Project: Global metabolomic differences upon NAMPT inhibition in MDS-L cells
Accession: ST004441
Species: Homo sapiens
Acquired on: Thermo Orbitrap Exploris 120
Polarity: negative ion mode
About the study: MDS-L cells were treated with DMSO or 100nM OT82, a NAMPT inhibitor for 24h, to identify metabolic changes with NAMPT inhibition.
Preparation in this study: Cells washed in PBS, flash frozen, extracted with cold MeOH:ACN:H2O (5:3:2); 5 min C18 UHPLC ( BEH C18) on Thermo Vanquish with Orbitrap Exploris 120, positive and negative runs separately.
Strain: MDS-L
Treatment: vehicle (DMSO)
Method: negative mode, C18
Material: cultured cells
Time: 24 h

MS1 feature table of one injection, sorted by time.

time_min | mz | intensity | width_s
2.64 | 160.912 | 3.3e4 | 2
2.64 | 288.778 | 3.3e4 | 6
2.64 | 329.161 | 3.3e4 | 3
2.64 | 181.014 | 2.9e4 | 3
2.64 | 135.044 | 5.3e4 | 2
2.64 | 332.174 | 3.0e4 | 4
2.64 | 618.485 | 2.8e4 | 3
2.65 | 189.040 | 9.2e4 | 6
2.65 | 331.140 | 6.7e4 | 3
2.65 | 501.398 | 4.9e4 | 8
2.65 | 241.996 | 4.6e4 | 1
2.65 | 446.170 | 3.9e4 | 2
2.65 | 698.471 | 3.9e4 | 3
2.65 | 405.304 | 3.8e4 | 2
2.65 | 215.129 | 3.8e4 | 2
2.65 | 116.909 | 2.9e4 | 5
2.66 | 377.299 | 1.9e5 | 25
2.66 | 535.413 | 1.5e5 | 5
2.66 | 536.406 | 5.7e4 | 18
2.66 | 405.286 | 5.1e4 | 6
2.66 | 598.370 | 4.5e4 | 4
2.66 | 680.478 | 4.4e4 | 4
2.66 | 187.134 | 4.4e4 | 2
2.66 | 285.098 | 4.3e4 | 7
2.66 | 249.153 | 4.3e4 | 9
2.66 | 162.866 | 4.2e4 | 4
2.66 | 513.355 | 4.0e4 | 5
2.66 | 242.221 | 3.8e4 | 2
2.66 | 243.160 | 3.8e4 | 9
2.66 | 189.077 | 3.8e4 | 5
2.66 | 712.485 | 3.6e4 | 4
2.66 | 212.979 | 3.3e4 | 4
2.66 | 535.348 | 3.2e4 | 2
2.66 | 512.290 | 2.9e4 | 3
2.66 | 671.350 | 4.1e4 | 2
2.66 | 206.960 | 4.0e4 | 2
2.66 | 240.081 | 3.1e4 | 4
2.67 | 779.569 | 3.9e4 | 3
2.67 | 433.335 | 4.6e4 | 3
2.67 | 159.919 | 3.2e4 | 6
2.67 | 95.025 | 2.9e4 | 4
2.68 | 699.478 | 4.5e4 | 4
2.68 | 835.534 | 1.1e5 | 2
2.68 | 373.297 | 6.6e4 | 13
2.68 | 317.124 | 6.2e4 | 11
2.68 | 653.459 | 5.3e4 | 9
2.68 | 479.356 | 4.8e4 | 9
2.68 | 470.286 | 4.3e4 | 2
2.68 | 239.060 | 3.7e4 | 4
2.68 | 211.988 | 2.9e4 | 4
2.68 | 205.160 | 2.8e4 | 3
2.69 | 840.576 | 6.3e4 | 6
2.69 | 239.092 | 5.0e4 | 6
2.69 | 257.139 | 4.9e4 | 18
2.69 | 387.294 | 4.6e4 | 13
2.69 | 113.024 | 3.6e4 | 8
2.69 | 96.009 | 3.6e4 | 3
2.69 | 83.050 | 3.2e4 | 5
2.69 | 523.206 | 3.0e4 | 3
2.69 | 116.961 | 2.8e4 | 3
2.69 | 701.594 | 2.0e5 | 4
2.69 | 633.528 | 1.2e5 | 2
2.69 | 677.449 | 6.1e4 | 13
2.69 | 369.267 | 4.7e4 | 4
2.69 | 590.267 | 4.7e4 | 5
2.69 | 229.145 | 4.4e4 | 10
2.69 | 299.114 | 3.5e4 | 6
2.69 | 158.910 | 3.1e4 | 2
2.69 | 635.474 | 9.7e4 | 2
2.69 | 704.569 | 3.4e4 | 3
2.70 | 309.205 | 2.0e5 | 2
2.70 | 323.190 | 1.1e5 | 2
2.70 | 295.189 | 5.3e4 | 2
2.70 | 158.976 | 5.3e4 | 13
2.70 | 69.009 | 5.2e4 | 25
2.70 | 585.361 | 3.7e4 | 2
2.70 | 121.944 | 3.2e4 | 4
2.70 | 702.597 | 1.1e5 | 3
2.70 | 521.387 | 4.4e4 | 5
2.70 | 211.134 | 4.1e4 | 3
2.70 | 767.542 | 4.0e4 | 4
2.70 | 862.553 | 3.9e4 | 3
2.70 | 327.191 | 3.6e4 | 1
2.70 | 445.335 | 3.2e4 | 2
2.70 | 679.547 | 3.0e4 | 3
2.71 | 99.926 | 3.0e5 | 6
2.71 | 429.108 | 2.0e5 | 1
2.71 | 236.096 | 1.7e5 | 58
2.71 | 98.025 | 4.6e4 | 2
2.71 | 181.018 | 4.0e4 | 4
2.71 | 711.479 | 3.9e4 | 4
2.71 | 122.024 | 3.4e4 | 2
2.71 | 317.161 | 3.2e4 | 13
2.71 | 285.134 | 3.0e4 | 4
2.71 | 199.170 | 3.0e4 | 6
2.71 | 561.437 | 2.9e4 | 2
2.71 | 299.259 | 1.2e5 | 2
2.71 | 135.971 | 9.9e4 | 5
2.71 | 287.114 | 8.6e4 | 5
2.71 | 128.942 | 4.3e4 | 4
2.71 | 171.030 | 3.8e4 | 6
2.71 | 246.106 | 3.6e4 | 4
2.71 | 289.093 | 3.5e4 | 6
2.71 | 155.035 | 3.1e4 | 4
2.72 | 288.778 | 4.0e4 | 4
2.72 | 96.020 | 3.1e4 | 2
2.72 | 659.544 | 5.0e4 | 2
2.72 | 241.996 | 4.9e4 | 6
2.73 | 341.270 | 9.1e4 | 2
2.73 | 163.040 | 7.6e4 | 2
2.73 | 320.190 | 4.5e4 | 1
2.73 | 73.030 | 3.8e4 | 9
2.73 | 137.987 | 5.7e4 | 3
2.73 | 285.098 | 3.3e4 | 2
2.73 | 139.007 | 2.9e4 | 4
2.74 | 583.513 | 3.5e5 | 3
2.74 | 349.205 | 4.4e4 | 3
2.74 | 169.087 | 4.3e4 | 6
2.74 | 275.114 | 3.5e4 | 10
2.74 | 369.268 | 3.2e4 | 2
2.74 | 128.933 | 3.1e4 | 6
2.74 | 247.082 | 2.9e4 | 3
2.74 | 395.293 | 4.2e4 | 4
2.74 | 512.290 | 3.5e4 | 2
2.74 | 213.113 | 3.2e4 | 2
2.74 | 160.911 | 3.2e4 | 5
2.74 | 408.268 | 5.6e4 | 4
2.74 | 595.371 | 4.1e4 | 4
2.74 | 701.540 | 3.9e4 | 4
2.74 | 116.964 | 3.9e4 | 6
2.74 | 507.191 | 3.0e4 | 4
2.74 | 331.176 | 2.8e4 | 3
2.75 | 99.926 | 2.4e5 | 2
2.75 | 301.217 | 7.9e4 | 2
2.75 | 513.355 | 4.9e4 | 5
2.75 | 539.326 | 4.0e4 | 5
2.75 | 451.325 | 3.7e4 | 6
2.75 | 399.975 | 3.4e4 | 10
2.75 | 442.266 | 3.2e4 | 3
2.75 | 237.099 | 3.1e4 | 2
2.75 | 285.207 | 2.8e4 | 2
2.75 | 297.244 | 8.4e4 | 4
2.75 | 71.014 | 4.2e4 | 11
2.76 | 335.221 | 5.8e4 | 4
2.76 | 299.114 | 5.4e4 | 4
2.76 | 239.092 | 4.2e4 | 2
2.76 | 233.103 | 3.4e4 | 9
2.76 | 227.015 | 5.9e4 | 19
2.76 | 816.576 | 4.5e4 | 3
2.76 | 727.610 | 4.5e4 | 4
2.76 | 68.002 | 3.6e4 | 7
2.76 | 227.056 | 3.1e4 | 4
2.77 | 171.832 | 6.1e4 | 3
2.77 | 189.077 | 5.0e4 | 5
2.77 | 143.108 | 3.4e4 | 7
2.77 | 181.018 | 3.4e4 | 1
2.77 | 596.348 | 7.3e4 | 8
2.77 | 179.035 | 6.1e4 | 11
2.77 | 215.129 | 5.1e4 | 7
2.77 | 289.129 | 4.3e4 | 9
2.77 | 166.023 | 3.8e4 | 4
2.77 | 501.398 | 3.6e4 | 9
2.77 | 425.258 | 3.5e4 | 3
2.77 | 345.155 | 3.5e4 | 19
2.78 | 129.976 | 4.5e4 | 9
2.78 | 141.924 | 4.2e4 | 2
2.78 | 180.957 | 3.4e4 | 10
2.78 | 311.981 | 5.6e4 | 9
2.78 | 134.047 | 3.8e4 | 5
2.78 | 240.081 | 3.7e4 | 6
2.78 | 315.109 | 3.1e4 | 8
2.78 | 811.532 | 4.7e4 | 4
2.78 | 210.044 | 3.9e4 | 7
2.78 | 173.118 | 3.4e4 | 8
2.79 | 279.233 | 2.6e5 | 3
2.79 | 239.060 | 1.3e5 | 2
2.79 | 411.348 | 6.5e4 | 2
2.79 | 417.211 | 5.0e4 | 5
2.79 | 329.249 | 4.1e4 | 2
2.79 | 343.267 | 3.4e4 | 4
2.79 | 176.884 | 3.2e4 | 3
2.79 | 288.778 | 3.2e4 | 3
2.79 | 99.926 | 2.7e5 | 3
2.79 | 609.528 | 6.6e4 | 2
2.79 | 212.979 | 4.6e4 | 13
2.79 | 223.028 | 4.3e4 | 5
2.79 | 115.950 | 3.8e4 | 4
2.80 | 355.264 | 1.8e5 | 1
2.80 | 313.079 | 6.2e4 | 2
2.80 | 366.221 | 5.0e4 | 6
2.80 | 222.125 | 5.0e4 | 2
2.80 | 343.171 | 4.3e4 | 7
2.80 | 185.045 | 4.2e4 | 11
2.80 | 250.145 | 3.9e4 | 2
2.80 | 321.244 | 3.4e4 | 2
2.80 | 327.254 | 3.1e4 | 3
2.80 | 580.360 | 3.0e4 | 2
2.80 | 79.018 | 4.5e4 | 6
2.80 | 513.365 | 4.3e4 | 3
2.80 | 320.190 | 3.9e4 | 3
2.80 | 395.293 | 3.2e4 | 2
2.80 | 255.197 | 3.1e4 | 3
2.80 | 158.910 | 2.9e4 | 3
2.81 | 99.926 | 3.1e5 | 1
2.81 | 323.220 | 7.4e4 | 3
2.81 | 315.145 | 6.1e4 | 4
2.81 | 227.074 | 4.3e4 | 13
2.81 | 671.298 | 3.9e4 | 5
2.81 | 704.569 | 3.6e4 | 5
2.81 | 392.284 | 3.6e4 | 5
2.81 | 313.165 | 1.0e5 | 3
2.81 | 415.306 | 5.7e4 | 3
2.81 | 98.025 | 3.9e4 | 5
2.81 | 276.054 | 3.6e4 | 2
2.81 | 301.093 | 3.4e4 | 5
2.81 | 275.150 | 2.9e4 | 3
2.82 | 571.513 | 3.6e5 | 3
2.82 | 128.942 | 4.6e4 | 13
2.82 | 715.610 | 4.0e4 | 2
2.82 | 586.531 | 3.3e4 | 2
2.82 | 136.863 | 2.4e5 | 3
2.82 | 836.540 | 5.5e4 | 8
2.82 | 515.281 | 3.4e4 | 6
2.82 | 450.297 | 3.3e4 | 4
2.82 | 678.552 | 3.0e4 | 4
2.83 | 122.976 | 4.9e4 | 35
2.83 | 84.009 | 3.9e4 | 6
2.83 | 169.087 | 3.9e4 | 7
2.83 | 113.024 | 3.0e4 | 1
2.83 | 160.868 | 6.6e4 | 3
2.83 | 68.002 | 6.5e4 | 2
2.83 | 128.933 | 5.7e4 | 4
2.83 | 85.004 | 5.3e4 | 17
2.83 | 157.872 | 5.3e4 | 4
2.83 | 243.160 | 4.7e4 | 4
2.83 | 248.973 | 4.0e4 | 5
2.83 | 712.482 | 3.4e4 | 2
2.83 | 521.387 | 3.3e4 | 2
2.83 | 111.009 | 3.1e4 | 2
2.83 | 103.040 | 1.8e5 | 22
2.83 | 142.020 | 1.2e5 | 3
2.83 | 88.004 | 1.0e5 | 27
2.83 | 221.801 | 5.5e4 | 3
2.83 | 289.129 | 4.5e4 | 7
2.83 | 816.576 | 4.3e4 | 3
2.83 | 851.493 | 4.2e4 | 18
2.83 | 227.129 | 4.2e4 | 10
2.83 | 687.578 | 3.6e4 | 4
2.83 | 223.020 | 3.6e4 | 2
2.83 | 549.290 | 2.8e4 | 3
2.84 | 147.019 | 5.1e4 | 12
2.84 | 116.893 | 3.9e4 | 5
2.84 | 96.009 | 3.6e4 | 7
2.84 | 442.266 | 3.0e4 | 2
2.84 | 217.108 | 5.2e4 | 15
2.84 | 445.336 | 3.6e4 | 5
2.84 | 229.145 | 3.3e4 | 4
2.84 | 315.109 | 2.9e4 | 3
2.84 | 184.916 | 2.9e4 | 2
2.85 | 136.863 | 2.5e5 | 3
2.85 | 365.247 | 1.6e5 | 2
2.85 | 299.259 | 8.9e4 | 3
2.85 | 571.326 | 6.2e4 | 9
2.85 | 199.170 | 4.2e4 | 6
2.85 | 207.012 | 3.7e4 | 3
2.85 | 134.047 | 3.5e4 | 6
2.85 | 122.024 | 3.2e4 | 12
2.85 | 242.176 | 3.2e4 | 5
2.85 | 179.056 | 3.2e4 | 6
2.85 | 246.106 | 3.1e4 | 4
2.85 | 79.030 | 1.2e5 | 2
2.85 | 124.002 | 6.5e4 | 6
2.85 | 367.243 | 5.8e4 | 1
2.85 | 731.437 | 3.4e4 | 2
2.85 | 212.999 | 2.9e4 | 5
2.86 | 87.009 | 3.0e5 | 14
2.86 | 711.980 | 3.7e4 | 5
2.86 | 677.449 | 3.3e4 | 1
2.86 | 201.040 | 3.2e4 | 5
2.86 | 571.513 | 2.8e5 | 3
2.86 | 337.205 | 1.2e5 | 11
2.86 | 133.992 | 1.1e5 | 9
2.86 | 227.015 | 4.8e4 | 9
2.86 | 285.098 | 4.2e4 | 11
2.86 | 316.779 | 4.0e4 | 3
2.87 | 83.025 | 1.7e5 | 2
2.87 | 305.249 | 1.2e5 | 2
2.87 | 715.610 | 4.0e4 | 2
2.87 | 573.519 | 2.9e4 | 1
2.87 | 536.406 | 4.2e4 | 4
2.87 | 237.099 | 3.9e4 | 12
2.87 | 116.911 | 3.6e4 | 2
2.87 | 357.155 | 3.1e4 | 2
2.88 | 201.113 | 5.3e4 | 4
2.88 | 711.479 | 3.7e4 | 3
2.88 | 271.082 | 3.5e4 | 1
2.88 | 811.532 | 3.2e4 | 2
2.88 | 187.134 | 2.7e4 | 1
2.88 | 339.327 | 8.2e4 | 3
2.88 | 877.508 | 5.9e4 | 1
2.88 | 279.164 | 4.7e4 | 11
2.88 | 116.963 | 4.2e4 | 17
2.88 | 289.093 | 3.9e4 | 6
2.88 | 288.778 | 3.0e4 | 2
2.88 | 678.552 | 3.0e4 | 3
2.88 | 299.114 | 3.0e4 | 4
2.88 | 467.232 | 3.0e4 | 3
2.88 | 138.020 | 2.9e4 | 5
2.89 | 99.926 | 3.2e5 | 4
2.89 | 174.887 | 8.7e4 | 11
2.89 | 670.300 | 8.5e4 | 12
2.89 | 321.211 | 6.3e4 | 7
2.89 | 95.952 | 5.7e4 | 12
2.89 | 369.259 | 5.0e4 | 3
2.89 | 311.982 | 5.0e4 | 4
2.89 | 207.106 | 5.0e4 | 7
2.89 | 171.030 | 4.8e4 | 8
2.89 | 767.542 | 4.2e4 | 6
2.89 | 247.082 | 3.6e4 | 3
2.89 | 257.067 | 3.4e4 | 5
2.89 | 122.025 | 3.3e4 | 5
2.89 | 221.067 | 5.0e4 | 3
2.89 | 149.945 | 4.8e4 | 5
2.89 | 145.027 | 4.6e4 | 4
2.89 | 71.014 | 3.9e4 | 15
2.89 | 183.066 | 3.7e4 | 10
2.89 | 301.093 | 3.6e4 | 3
2.89 | 515.282 | 3.3e4 | 6
2.89 | 481.302 | 2.9e4 | 4
2.90 | 119.933 | 1.1e5 | 3
2.90 | 392.284 | 4.7e4 | 5
2.90 | 116.947 | 4.2e4 | 6
2.90 | 509.261 | 3.1e4 | 2
2.90 | 155.002 | 3.2e5 | 46
2.90 | 850.490 | 9.3e4 | 5
2.90 | 395.293 | 4.5e4 | 4
2.90 | 687.578 | 4.2e4 | 6
2.90 | 618.485 | 3.5e4 | 3
2.90 | 116.905 | 3.2e4 | 10
2.90 | 343.886 | 3.2e4 | 4
2.90 | 387.293 | 2.9e4 | 4
2.90 | 181.018 | 2.8e4 | 4
2.91 | 671.298 | 4.5e4 | 12
2.91 | 881.518 | 3.9e4 | 5
2.91 | 117.020 | 3.4e4 | 7
2.91 | 211.061 | 3.4e4 | 5
2.91 | 329.124 | 3.3e4 | 5
2.91 | 140.986 | 9.2e4 | 21
2.91 | 539.326 | 4.7e4 | 9
2.91 | 231.051 | 4.6e4 | 6
2.91 | 116.912 | 4.2e4 | 3
2.91 | 145.087 | 3.8e4 | 4
2.91 | 112.999 | 3.1e4 | 3
2.91 | 73.030 | 3.0e4 | 3
2.91 | 116.964 | 2.9e4 | 2
2.92 | 381.337 | 7.4e4 | 3
2.92 | 487.268 | 4.9e4 | 25
2.92 | 450.271 | 4.1e4 | 3
2.92 | 189.077 | 4.0e4 | 5
2.92 | 361.278 | 3.8e4 | 9
2.92 | 269.249 | 4.8e4 | 2
2.92 | 157.872 | 4.3e4 | 8
2.92 | 316.779 | 3.9e4 | 4
2.92 | 313.129 | 3.8e4 | 2
2.92 | 113.024 | 3.4e4 | 4
2.92 | 399.975 | 4.5e4 | 5
2.92 | 271.082 | 4.4e4 | 3
2.92 | 199.134 | 2.8e4 | 2
2.92 | 184.916 | 2.8e4 | 5
2.93 | 320.190 | 3.4e4 | 4
2.93 | 159.869 | 2.7e4 | 2
2.93 | 243.124 | 5.3e4 | 18
2.93 | 115.950 | 4.8e4 | 6
2.93 | 207.012 | 4.7e4 | 15
2.93 | 128.933 | 4.2e4 | 6
2.93 | 678.552 | 3.6e4 | 4
2.93 | 787.532 | 3.1e4 | 6
2.93 | 307.096 | 2.9e4 | 7
2.93 | 411.094 | 2.8e4 | 2
2.94 | 215.056 | 8.4e4 | 11
2.94 | 241.996 | 6.7e4 | 11
2.94 | 116.944 | 5.8e4 | 8
2.94 | 98.025 | 4.9e4 | 10
2.94 | 221.801 | 4.0e4 | 4
2.94 | 841.579 | 3.8e4 | 6
2.94 | 288.778 | 3.3e4 | 3
2.94 | 166.023 | 3.0e4 | 8
2.94 | 337.236 | 3.0e4 | 3
2.94 | 305.249 | 2.1e5 | 2
2.94 | 289.129 | 3.3e4 | 8
2.94 | 269.103 | 2.8e4 | 4
2.95 | 234.820 | 4.1e4 | 4
2.95 | 117.019 | 3.9e4 | 18
2.95 | 313.175 | 3.2e4 | 9
2.95 | 242.176 | 3.1e4 | 2
2.95 | 306.201 | 3.1e4 | 4
2.95 | 698.472 | 2.8e4 | 2
2.95 | 331.264 | 2.5e5 | 2
2.95 | 365.342 | 7.0e4 | 5
2.95 | 450.296 | 4.3e4 | 4
